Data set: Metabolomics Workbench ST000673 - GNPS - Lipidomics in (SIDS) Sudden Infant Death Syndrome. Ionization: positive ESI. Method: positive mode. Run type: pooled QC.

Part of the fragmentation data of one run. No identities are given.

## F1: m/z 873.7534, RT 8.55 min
873.7443 17
815.6962 100
786.6009 3
184.0728 16

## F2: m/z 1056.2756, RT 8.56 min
1056.2692 100
837.6718 1
605.5421 1
519.1318 2
503.1225 1
503.0989 1
447.0875 1
445.1183 11
429.0872 7
415.0348 1
371.0995 16
355.0682 12
341.0155 5
297.0817 1
281.0517 4
266.9978 1
223.0600 1

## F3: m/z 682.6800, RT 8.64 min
682.6780 100
665.5909 3
665.4537 24
637.6418 10
637.6192 5
636.6172 4
619.6099 32
618.6102 5
553.3268 4
521.4539 4
493.4224 27
465.3929 35
439.3750 10
411.3466 18
383.3152 15
265.2694 5
264.2679 8
59.0633 13

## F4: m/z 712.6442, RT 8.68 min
712.6422 100
695.6164 1
677.6011 1
621.6185 1
369.3521 2
89.1202 1
88.1127 1
74.0979 16

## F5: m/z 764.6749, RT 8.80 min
764.6703 100
762.1581 1
665.6407 1
659.6481 1
623.5277 1
623.4994 1
617.1792 2
616.1585 1
579.5339 17
484.3501 1
310.3057 1
186.0767 1
185.0744 1
184.0723 3
102.1308 1
100.1134 3
88.1145 1
74.0987 12

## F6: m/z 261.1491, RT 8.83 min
244.1645 12
242.9717 9
220.0652 21
201.0683 21
201.0584 5
201.0235 8
160.0451 7
160.0362 9
159.9994 8
159.0358 13
158.9969 52
141.0359 20
141.0032 7
140.0024 27
99.9801 14
98.9765 100
95.0863 5
54.9887 6

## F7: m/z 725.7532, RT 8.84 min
708.6224 9
666.4890 32
666.4611 26
652.6706 10
652.6467 19
638.6469 41
634.6331 100
633.6407 27
632.6186 23
620.6100 12
542.4819 35
370.3579 19
284.3087 12
265.2750 7
264.2631 13
100.1126 15
88.1133 58
74.0984 18

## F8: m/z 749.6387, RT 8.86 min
749.6312 70
650.6378 34
632.6309 100
614.6177 8
282.2780 3
264.2677 19
59.0637 6

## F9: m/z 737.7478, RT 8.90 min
737.7465 100
720.6061 1
650.6418 11
632.6313 30
614.6212 2
520.4337 2
519.4333 2
518.4225 1
441.3850 1
440.3813 1
282.2789 1
264.2679 6
88.1138 41

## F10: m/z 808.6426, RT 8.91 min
791.6695 13
749.5068 29
748.6080 100
746.5398 4
625.5150 20
603.5289 5
591.4982 15
567.4410 7
563.4646 6
535.4324 21
523.4661 4
521.4539 5
509.4208 8
495.4384 9
487.3725 5
463.3762 11
432.3492 8
184.0723 18

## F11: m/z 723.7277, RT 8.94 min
723.7334 100
706.5272 2
663.4514 5
650.6477 20
636.6301 1
632.6299 50
614.6261 5
608.5659 5
517.4194 3
506.4277 2
426.3700 1
425.3575 2
370.3519 4
282.2766 2
264.2689 8
88.1132 5
74.0988 12
59.0630 2

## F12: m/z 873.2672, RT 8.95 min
873.2637 100
837.6868 2
815.7031 8
786.5997 51
184.0728 6
59.0635 7

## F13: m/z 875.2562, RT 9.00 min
875.2542 28
840.5056 5
837.6682 6
816.7062 3
816.6699 3
816.6141 6
816.5917 16
815.5773 8
790.6209 3
788.6897 4
788.6065 100
787.6584 5
787.5948 25
786.6060 3
741.5958 3
690.6298 3
689.5823 6
184.0721 17

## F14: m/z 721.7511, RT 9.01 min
721.7525 100
703.6911 3
686.6053 19
634.6415 19
606.5538 11
580.5413 22
580.5129 5
579.5280 4
424.3842 5
423.3872 5
397.2725 9
370.3451 3
369.3544 8
339.2906 6
338.2735 7
184.0722 12
88.1131 27
59.0621 4

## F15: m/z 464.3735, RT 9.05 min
464.3685 100
447.1227 6
447.1071 2
431.0884 12
429.3527 4
343.0190 9
342.9961 2
223.0658 3
171.1417 5
102.1253 3
88.1129 4
74.0985 71

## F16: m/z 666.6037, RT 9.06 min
666.6093 69
649.6043 3
648.6517 100
630.6730 2
630.6419 9
551.4973 3
279.2847 5
278.2787 2
267.2716 2
266.2737 6
265.2710 12
264.2680 11

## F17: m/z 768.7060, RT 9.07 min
768.6990 100
709.5031 1
686.6589 1
686.6290 3
627.5414 2
184.0719 3
102.1286 39
101.1119 1
100.1132 2
60.0843 1

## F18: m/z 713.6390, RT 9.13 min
713.6359 100
552.4949 5
551.4901 3
524.4625 12
523.4615 8
522.4579 5
496.4333 11
495.4305 13
494.4240 6
468.4019 4
467.3981 4
466.3904 2
442.3878 2
440.3739 3
414.3530 9
413.3479 11
412.3472 9
411.3429 3

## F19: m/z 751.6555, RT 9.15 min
751.6523 100
88.1138 1
59.0633 16

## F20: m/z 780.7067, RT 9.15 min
780.6998 100
763.6323 1
745.6204 4
721.4726 2
597.4794 2
577.5128 6
549.4852 2
521.4545 3
475.3301 1
88.1136 31
59.0644 1

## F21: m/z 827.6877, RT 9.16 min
827.6796 100
767.5627 2
767.5292 1
747.5288 1
742.6027 18
741.6061 2
681.6124 1
680.6220 1
407.1967 1
184.0726 8
59.0632 4

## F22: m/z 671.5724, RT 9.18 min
671.5728 78
636.5954 29
398.3713 2
369.3497 100
367.3215 2
342.3077 3
314.2884 3
313.2766 3
303.2354 6
259.2378 3
257.2252 3
247.2386 3
243.2124 5
189.1655 3
175.1496 4
147.1159 4

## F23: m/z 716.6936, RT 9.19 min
716.6891 100
601.5033 1
59.0638 27

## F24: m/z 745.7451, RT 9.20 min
745.7363 100
741.6037 1
184.0750 1
88.1137 44
88.0767 4

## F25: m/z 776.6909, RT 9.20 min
759.7031 5
741.7404 6
740.6452 5
718.5872 5
716.5720 11
716.4794 10
675.6738 6
675.6622 12
641.6271 9
640.6265 100
591.3665 12
577.5146 6
549.4821 4
385.2681 5
369.3502 8
360.3538 9
184.0721 20
132.1399 7

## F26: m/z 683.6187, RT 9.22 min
683.6279 100
681.4306 1
665.6096 1
648.5740 7
370.3539 19
369.3506 12
368.3367 5
367.3353 3
257.2274 1
244.2171 1
243.2090 1
161.1314 1

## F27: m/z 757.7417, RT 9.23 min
757.7407 100
755.3269 1
697.5849 13
697.5287 1
696.5910 2
338.2462 4
337.2395 5
184.0749 1
100.1138 27
83.0892 1

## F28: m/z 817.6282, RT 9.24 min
817.6303 100
758.6051 1
757.6090 12
755.5341 1
697.5893 3
676.6682 1
645.4826 1
537.3873 1
513.3687 1
338.2397 1
337.2401 1
185.0753 1
184.0729 8

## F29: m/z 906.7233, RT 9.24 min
906.7301 100
633.5080 2
605.4806 3
579.5328 2
503.1085 2
430.0879 6
429.0878 21
415.0370 1
400.9843 2
356.0700 4
355.0691 17
342.0183 2
341.0146 10
281.0501 6
266.9971 2
221.0834 4
207.0323 2
184.0731 9

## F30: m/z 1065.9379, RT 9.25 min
1065.9357 30
1048.8756 8
767.6155 7
767.5978 3
675.6624 22
675.6359 4
640.6262 63
408.3045 3
391.2831 100
360.3470 5
310.3094 2
279.1561 7
261.1414 4
167.0315 4
149.0230 14

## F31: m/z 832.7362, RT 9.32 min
832.7271 100
815.6713 4
773.5027 1
649.5150 1
603.5329 1
601.5140 2
575.5012 3
573.4856 2
549.4874 1
547.4698 1
545.4564 1
533.4174 1
521.4545 24
519.4382 1
184.0722 2
88.1138 23

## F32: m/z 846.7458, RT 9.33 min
846.7346 100
829.6757 1
788.6091 1
759.5707 13
758.5662 2
661.6067 1
542.4900 1
185.0784 1
184.0733 6
102.1285 9
100.1132 1
74.0983 1

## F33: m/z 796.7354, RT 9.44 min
796.7279 100
778.5995 1
764.5967 1
745.5019 1
577.5089 1
523.4759 1
439.3854 1
237.1114 1
197.0798 2
184.0711 5
102.1280 24
101.1093 1
100.1140 1
75.1003 1
74.0984 8

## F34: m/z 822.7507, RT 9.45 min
822.7466 100
735.5659 1
184.0749 1
102.1289 40
101.1106 2
100.1131 2
60.0840 1

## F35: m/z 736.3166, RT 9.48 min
719.6827 12
719.6226 9
719.5891 13
701.6622 14
701.5655 18
676.2028 15
640.1601 10
618.1787 13
551.4956 10
519.4445 100
495.4417 10
491.4057 11
463.3789 24
439.3759 67
437.3569 8
431.2809 15
184.0748 12
179.0015 8

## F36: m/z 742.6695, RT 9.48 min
742.6677 100
627.5359 5
601.5114 3
580.5309 3
579.5254 4
553.4994 4
552.4943 4
525.4687 13
524.4639 15
523.4619 9
522.4559 4
469.4107 5
468.4032 6
467.4008 5
443.3875 5
442.3855 11
441.3818 11
440.3776 6

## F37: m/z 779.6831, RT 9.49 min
779.6825 100
762.6335 2
744.6221 13
726.6070 1
714.5704 1
492.3457 1
474.3307 3
473.3282 1
462.2923 1
222.0480 1
221.0471 2
59.0636 12

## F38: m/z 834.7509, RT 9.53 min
834.7475 100
603.5326 4
577.5196 1
575.5003 11
549.4838 1
547.4664 1
521.4539 1
184.0728 1
88.1139 55

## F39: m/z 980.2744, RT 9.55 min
980.2739 100
963.7230 4
963.2504 2
503.1069 12
429.0889 14
415.0353 3
369.1214 1
355.0697 9
341.0180 5
295.1035 1
281.0510 9
266.9988 1
221.0844 4
207.0320 1
147.0647 1

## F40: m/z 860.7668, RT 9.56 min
860.7620 100
843.7077 1
601.5166 18
575.5006 2
573.4849 1
549.4869 1
88.1138 39
88.0769 1

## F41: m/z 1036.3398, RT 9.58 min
1036.3291 100
923.5245 4
834.6583 1
797.6567 2
796.6453 16
795.6652 4
88.1136 1
74.0987 12

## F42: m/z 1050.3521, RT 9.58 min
1050.3560 100
999.8365 3
997.6642 1
937.5452 1
822.6686 1
795.6522 9
795.6186 1
768.5748 2
184.0717 2
88.1140 38

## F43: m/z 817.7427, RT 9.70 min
800.6804 69
782.6721 14
602.5198 41
601.5177 13
600.5047 75
599.5011 25
576.5045 100
575.5010 44
574.4894 26
546.4578 15
544.4426 27
543.4386 13
522.4584 64
521.4553 37
520.4425 70
519.4396 40
518.4271 59
517.4236 36

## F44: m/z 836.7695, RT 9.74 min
836.7623 100
577.5164 22
549.4863 2
88.1136 66

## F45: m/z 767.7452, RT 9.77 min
765.2324 2
750.6647 7
578.5195 65
577.5168 21
550.4880 94
549.4850 46
524.4727 3
522.4573 84
521.4542 46
496.4421 29
495.4395 16
494.4268 66
493.4234 39
468.4108 100
467.4073 78
466.3951 2
265.2528 3
183.1743 3

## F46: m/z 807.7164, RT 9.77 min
807.7151 100
578.5181 1
577.5158 1
550.4890 1
549.4863 1
522.4651 1
467.4049 1
184.0722 2
59.0640 13

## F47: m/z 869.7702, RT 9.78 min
852.7119 99
834.7000 13
652.5332 8
624.5046 7
602.5193 7
600.5050 19
599.4964 9
598.4877 46
597.4859 21
596.4731 34
595.4699 14
576.5063 7
574.4888 100
573.4850 41
572.4736 65
571.4701 29
570.4562 11
548.4724 8

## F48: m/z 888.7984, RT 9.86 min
888.7926 100
871.7303 5
603.5331 3
601.5168 7
577.5180 20
575.5019 9
88.1135 48

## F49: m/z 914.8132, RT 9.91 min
914.8049 100
897.7521 12
615.4962 4
603.5328 57
601.5174 12
599.5009 1
88.1136 32

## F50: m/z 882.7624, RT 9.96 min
865.7108 72
864.8107 26
625.5140 8
623.4970 23
611.5032 7
601.5159 8
599.4991 6
597.4818 11
587.5013 15
585.4850 30
583.4697 9
575.5026 8
563.5006 9
561.4859 100
287.2363 6
198.0839 13
197.0804 33
184.0731 6

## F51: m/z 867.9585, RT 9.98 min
850.7360 4
766.5730 3
612.8759 5
611.8578 4
608.5543 5
606.5383 8
594.5089 7
580.5158 13
578.5402 5
565.8016 10
564.8030 13
563.8011 7
523.4680 7
117.1460 20
117.1010 9
116.1439 100
89.1165 10
88.1136 40

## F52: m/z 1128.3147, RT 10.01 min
1128.3080 100
1111.2817 3
651.1426 1
577.1242 1
503.1051 4
429.0867 12
415.0348 1
369.1201 1
355.0685 11
341.0173 3
295.1014 1
281.0499 4
221.0831 3
207.0310 1
147.0647 1

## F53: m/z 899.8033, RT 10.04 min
882.7486 100
864.7377 9
626.5087 4
604.5273 39
603.5199 57
602.5122 95
601.5056 67
600.4985 80
599.4922 60
598.4885 22
597.4879 6
577.5102 3
576.4943 5
575.4943 3
263.2307 4
261.2206 3

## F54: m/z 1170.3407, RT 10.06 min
1170.3560 87
1170.3241 100
1087.5310 5
1087.4961 2
59.0638 5

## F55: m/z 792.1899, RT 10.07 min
651.5308 38
617.1797 100
617.1517 9
575.5078 74
547.4636 49
519.4343 73
495.4406 17
495.4222 15
493.4210 29
184.0719 5
116.1427 8

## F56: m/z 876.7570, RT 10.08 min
789.6163 18
761.5811 8
577.5188 6
576.4988 5
575.5010 9
572.4707 7
184.0735 6
100.1127 10
74.0991 100

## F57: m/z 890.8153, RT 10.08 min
890.8076 100
873.7455 2
603.5306 5
577.5174 12
575.5023 2
88.1138 52

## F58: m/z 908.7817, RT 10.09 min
891.7388 23
890.8243 3
826.6924 48
825.6829 3
649.5168 16
637.5236 3
635.4996 9
623.4938 7
621.4799 4
611.5077 3
609.4883 15
589.5150 8
587.5024 14
575.5018 5
563.4990 100
561.4865 15
311.2356 5
293.2221 3

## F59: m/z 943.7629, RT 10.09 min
940.7905 4
926.8260 5
926.7925 5
926.6346 9
856.7005 15
827.6752 7
687.4186 5
661.3922 4
632.6277 4
602.5337 14
601.5205 5
550.4908 12
549.4800 5
548.4793 10
547.4597 4
102.1285 6
89.1170 12
88.1141 100

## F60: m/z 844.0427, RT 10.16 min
826.8024 16
544.5576 100
544.5288 26
184.0708 68
